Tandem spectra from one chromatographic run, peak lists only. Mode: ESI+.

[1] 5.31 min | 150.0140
BEGIN PEAKS
(150.0157 100)
(128.0199 24)
(105.0332 13)
(131.9854 9)
(140.0604 9)
(131.9499 8)
(89.0589 7)
(105.0026 5)
END PEAKS

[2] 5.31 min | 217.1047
BEGIN PEAKS
(217.1051 100)
(201.0275 17)
(213.9699 17)
(195.0213 14)
(188.8381 12)
(215.0145 12)
(120.0029 11)
(143.0105 11)
(162.0049 11)
(193.0050 10)
(204.0564 10)
(203.0663 8)
(107.0107 8)
(133.9295 7)
(174.9998 5)
(174.9510 5)
END PEAKS

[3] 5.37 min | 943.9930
BEGIN PEAKS
(943.9930 100)
(124.0404 12)
(135.0032 11)
(520.9500 10)
(140.0385 10)
(249.1145 8)
(698.7380 7)
(211.1098 7)
(736.6296 7)
(453.9695 6)
(796.5098 6)
(858.3868 6)
(224.9356 6)
(343.0002 6)
(521.0259 6)
(569.6459 6)
(601.3962 6)
(838.8552 6)
(850.5534 6)
(940.6688 6)
(809.9811 6)
(941.1061 6)
(516.8841 6)
(612.7812 6)
(669.3104 6)
(767.9064 6)
(822.8382 6)
(201.1239 5)
END PEAKS

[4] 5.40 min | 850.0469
BEGIN PEAKS
(807.9999 100)
(850.0441 42)
(809.0032 15)
(675.9860 14)
(451.9556 4)
(790.7203 4)
(267.9886 4)
(637.4144 4)
(463.7750 4)
(411.9402 3)
(809.9897 3)
(511.3159 3)
(523.9489 3)
(808.2715 3)
(102.0556 3)
(352.9926 3)
(753.9386 3)
(120.0821 3)
(245.9336 3)
(431.9496 3)
(632.9730 3)
(109.9721 3)
(379.0284 3)
(479.1640 3)
(569.4045 3)
(217.0765 3)
(290.9843 3)
(315.9436 3)
END PEAKS

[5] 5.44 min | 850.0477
BEGIN PEAKS
(807.9977 100)
(850.0516 27)
(808.9951 8)
(675.9830 7)
(695.9682 4)
(319.9339 3)
(198.9768 3)
(339.1183 3)
(543.9484 3)
(807.3876 3)
(598.0133 2)
(328.8744 2)
(280.0931 2)
(727.9897 2)
(158.9719 2)
(173.9902 2)
(248.9192 2)
(352.8709 2)
(542.8165 2)
(431.9439 2)
(678.8824 2)
(676.9867 2)
(563.9517 2)
(635.9811 2)
(803.7443 2)
END PEAKS

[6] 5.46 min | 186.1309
BEGIN PEAKS
(163.1147 100)
(181.1252 51)
(186.1292 46)
(145.1068 31)
(117.9832 26)
(181.9478 20)
(183.9620 16)
(173.0614 14)
(182.1143 14)
(75.0260 13)
(161.9731 13)
(163.9385 12)
(165.1088 11)
(179.0400 11)
(116.9723 11)
(121.0655 10)
(135.9462 9)
(107.0527 9)
(172.9700 9)
(146.1125 9)
(159.9692 8)
(119.9750 7)
(84.9583 7)
(134.9746 7)
(146.9639 7)
(131.9770 5)
(153.0805 5)
END PEAKS

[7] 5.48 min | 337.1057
BEGIN PEAKS
(337.1075 100)
(166.0384 16)
(202.8406 12)
(147.1042 12)
(258.0292 12)
(292.0775 12)
(284.0962 11)
(259.0789 10)
(203.1026 10)
(289.1132 10)
(276.0378 9)
(330.8872 9)
(248.0683 8)
(259.0195 8)
(200.8367 7)
(215.0293 7)
(203.0537 7)
(209.0006 7)
(212.9184 7)
(211.9221 6)
(279.1439 6)
(292.9002 6)
(331.2153 6)
(240.9418 5)
END PEAKS

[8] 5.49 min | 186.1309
BEGIN PEAKS
(163.1143 100)
(181.1247 58)
(186.1309 51)
(127.0940 32)
(164.1181 25)
(75.0258 23)
(149.1314 20)
(100.0662 16)
(145.1030 14)
(179.9778 10)
(141.0550 8)
(161.9681 8)
(181.9538 8)
(182.1265 8)
(117.9769 8)
(121.0675 7)
(180.9861 7)
(114.9759 6)
(163.9436 6)
(143.9910 5)
(111.0081 4)
(144.9655 4)
(128.0916 4)
END PEAKS

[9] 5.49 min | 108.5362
BEGIN PEAKS
(87.0066 100)
(96.0101 95)
(90.8927 76)
(86.0059 59)
END PEAKS

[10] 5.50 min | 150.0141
BEGIN PEAKS
(150.0147 100)
(132.0038 16)
(123.9752 14)
(116.9896 11)
(145.0040 11)
(146.0263 11)
(147.0291 10)
(87.0394 9)
END PEAKS

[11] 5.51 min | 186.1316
BEGIN PEAKS
(163.1132 100)
(186.1287 44)
(181.1253 40)
(127.0939 21)
(164.1135 19)
(163.0077 13)
(89.0420 11)
(146.9988 11)
(142.0296 9)
(145.1085 9)
(181.0141 8)
(117.9859 7)
(182.1225 5)
(181.9482 4)
(104.8604 4)
END PEAKS

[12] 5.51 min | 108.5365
BEGIN PEAKS
(94.0160 100)
(96.0099 100)
(86.0038 89)
(87.0006 78)
END PEAKS

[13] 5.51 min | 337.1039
BEGIN PEAKS
(337.1043 100)
(301.3731 10)
(313.2151 9)
(335.2383 9)
(302.1240 8)
(335.1668 8)
(215.1787 7)
(308.9123 7)
(151.0993 7)
(289.0600 7)
(135.0039 7)
(192.9596 7)
(199.8569 7)
(247.0048 6)
(330.9080 6)
(192.9835 6)
(295.8945 6)
(247.2122 5)
(301.0591 5)
(335.1370 5)
(335.2021 5)
(242.9667 5)
(283.1899 5)
(283.0894 5)
(294.9101 5)
(268.9438 4)
(301.8915 4)
(159.0715 4)
END PEAKS

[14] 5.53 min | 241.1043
BEGIN PEAKS
(241.1049 100)
(157.0008 18)
(199.0227 14)
(158.9686 13)
(165.0039 13)
(207.1820 13)
(172.9912 10)
(222.0785 9)
(236.0217 9)
(222.0083 8)
(163.0266 8)
(169.0327 6)
(223.1872 6)
(178.9219 5)
END PEAKS

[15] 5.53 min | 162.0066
BEGIN PEAKS
(131.0597 100)
(151.0668 77)
(149.0662 70)
(140.0615 60)
(160.0728 47)
END PEAKS

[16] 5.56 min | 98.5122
BEGIN PEAKS
(96.0096 100)
(87.0031 63)
(77.9938 23)
(95.9863 18)
(88.0043 17)
(96.0429 15)
END PEAKS

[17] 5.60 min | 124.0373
BEGIN PEAKS
(124.0382 100)
(115.9658 10)
(117.9596 8)
END PEAKS

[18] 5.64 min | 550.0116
BEGIN PEAKS
(526.9911 100)
(115.9593 40)
(527.4873 38)
(133.9705 37)
(538.4998 23)
(220.9668 20)
(141.8222 19)
(204.9204 19)
(529.9757 18)
(539.9952 17)
(203.0559 16)
(151.9826 15)
(453.8245 14)
(273.3068 14)
(417.8625 14)
(443.5452 14)
(527.9938 14)
(536.9976 14)
(430.4146 13)
(515.4915 13)
(254.9765 13)
(306.8610 13)
(382.9109 13)
(414.8592 13)
(266.9635 12)
(290.7086 12)
(527.4359 12)
(540.4809 12)
END PEAKS

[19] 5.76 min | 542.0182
BEGIN PEAKS
(507.4960 100)
(498.4915 69)
(498.9888 46)
(510.0070 35)
(519.0076 33)
(451.4880 22)
(508.0092 22)
(395.4842 21)
(510.5105 12)
(422.9759 11)
(305.9683 9)
(377.3686 9)
(498.9457 9)
(128.9525 8)
(509.8590 8)
(292.9726 7)
(443.4985 7)
(498.6648 7)
(267.1617 6)
(319.2406 6)
(451.9554 6)
(331.9747 6)
(464.9511 6)
(514.2806 6)
(530.0020 6)
(530.7317 6)
(250.8981 6)
(376.2428 6)
END PEAKS

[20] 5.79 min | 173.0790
BEGIN PEAKS
(173.0764 100)
(150.0132 73)
(149.9420 10)
(161.0880 8)
(84.9554 6)
(150.9415 6)
(149.9185 5)
(157.0629 5)
(151.9780 4)
(122.0196 4)
(151.0215 4)
END PEAKS

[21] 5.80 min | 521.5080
BEGIN PEAKS
(507.5002 100)
(498.4984 79)
(508.5022 31)
(228.9122 20)
(514.1326 20)
(403.9597 18)
(519.0220 18)
(507.9972 17)
(270.9164 16)
(296.8741 15)
(499.0060 15)
(205.0025 14)
(475.0035 14)
(502.4540 14)
(360.9349 13)
(463.0504 13)
(509.9900 13)
(267.9221 13)
(478.9518 13)
(499.0741 13)
(507.9323 13)
(314.9039 12)
(393.9540 12)
(395.4855 12)
(301.9977 12)
(383.0068 12)
(488.9377 12)
(275.1172 11)
END PEAKS

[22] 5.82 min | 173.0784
BEGIN PEAKS
(150.0156 100)
(173.0782 99)
(149.9407 40)
(132.0036 17)
(131.9300 10)
(162.0111 8)
(154.1305 7)
(168.9892 7)
(151.9378 6)
(169.9506 6)
(125.9813 6)
(149.9764 5)
(88.9543 5)
(148.9767 5)
(103.9738 4)
(105.0104 4)
(151.0008 3)
END PEAKS

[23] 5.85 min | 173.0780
BEGIN PEAKS
(173.0788 100)
(150.0145 89)
(149.9412 31)
(131.9283 25)
(132.0385 20)
(151.9421 13)
(142.0494 10)
(167.9510 10)
(97.0026 8)
(132.1553 8)
(168.0209 8)
(169.9550 7)
(130.0349 7)
(138.9975 7)
(111.0754 6)
(114.0911 6)
(139.1042 5)
(132.0027 5)
END PEAKS

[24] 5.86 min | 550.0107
BEGIN PEAKS
(526.9993 100)
(527.4930 33)
(526.5159 18)
(537.5106 17)
(526.0039 16)
(423.9850 14)
(279.1668 13)
(490.8840 12)
(454.9421 11)
(498.4297 11)
(183.9499 10)
(517.5470 10)
(135.0042 10)
(482.9871 10)
(133.9729 9)
(154.9988 9)
(382.9521 9)
(518.9899 9)
(536.9474 9)
(538.9911 9)
(216.9362 9)
(297.2436 9)
(419.3475 9)
(486.4260 9)
(506.8932 9)
(527.9885 9)
(113.9579 8)
(201.0447 8)
END PEAKS

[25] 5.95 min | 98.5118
BEGIN PEAKS
(87.0063 100)
(96.0072 100)
(86.0037 52)
(90.9467 34)
END PEAKS

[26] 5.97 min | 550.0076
BEGIN PEAKS
(526.9924 100)
(115.9607 33)
(538.4985 26)
(547.3439 25)
(515.4864 17)
(528.9874 16)
(531.0082 16)
(518.2918 15)
(527.4968 14)
(528.2811 14)
(159.0683 13)
(410.4166 13)
(506.8464 13)
(458.3818 12)
(490.8763 12)
(438.9559 12)
(528.5074 12)
(372.9505 11)
(520.0054 11)
(186.9549 11)
(478.3680 11)
(520.9333 11)
(442.9927 11)
(539.4937 11)
(431.1202 10)
(504.8216 10)
(151.0408 10)
(196.9645 10)
END PEAKS

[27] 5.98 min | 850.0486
BEGIN PEAKS
(807.9965 100)
(850.0445 37)
(675.9858 26)
(809.0150 18)
(807.9236 15)
(359.9515 10)
(563.9514 10)
(245.9307 7)
(317.9428 7)
(772.9548 6)
(666.7680 6)
(675.9282 6)
(232.9245 5)
(237.9392 5)
(175.9905 5)
(431.9517 5)
(299.9298 5)
(143.0550 5)
(130.1081 4)
(243.1525 4)
(225.0020 4)
(236.9585 4)
(450.9592 4)
(617.3318 4)
(752.1687 4)
(811.0272 4)
(621.8193 4)
(231.9029 4)
END PEAKS

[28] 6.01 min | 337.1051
BEGIN PEAKS
(337.1073 100)
(335.2178 30)
(254.8978 12)
(278.8727 10)
(285.9738 9)
(293.9742 9)
(276.9823 7)
(331.8895 7)
(206.9619 6)
(254.0010 6)
(324.9510 6)
(174.9962 6)
(189.0026 6)
(113.0963 5)
(295.2255 5)
(203.0640 5)
(273.1822 5)
(334.8985 5)
(210.9830 4)
(258.8644 4)
(242.9205 4)
(294.9317 4)
END PEAKS

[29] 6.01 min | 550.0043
BEGIN PEAKS
(526.9908 100)
(133.9706 26)
(519.5062 22)
(526.5179 22)
(527.5038 17)
(538.4818 16)
(518.9684 15)
(359.9243 14)
(321.9321 14)
(525.9985 14)
(294.8915 13)
(548.3457 13)
(167.0233 12)
(149.9812 12)
(474.4374 12)
(510.2660 12)
(510.7227 12)
(522.0414 12)
(362.9181 11)
(446.8731 11)
(452.9779 10)
(493.2776 10)
(482.8472 10)
(496.2192 10)
(74.9322 9)
(82.9453 9)
(168.9087 9)
(397.9906 9)
END PEAKS

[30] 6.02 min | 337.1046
BEGIN PEAKS
(337.1057 100)
(335.2191 23)
(323.1459 10)
(270.9405 9)
(276.9077 8)
(137.0576 7)
(308.0387 7)
(330.9174 7)
(229.1308 7)
(319.8965 7)
(308.9128 6)
(292.9255 6)
(132.9229 6)
(331.2152 6)
(190.9607 5)
(299.1577 5)
(124.0105 5)
(222.0404 4)
END PEAKS

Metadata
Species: Mus musculus
Acquired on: maXis
Sample: treatment: saline, no Streptococcus; material: urine
Dataset: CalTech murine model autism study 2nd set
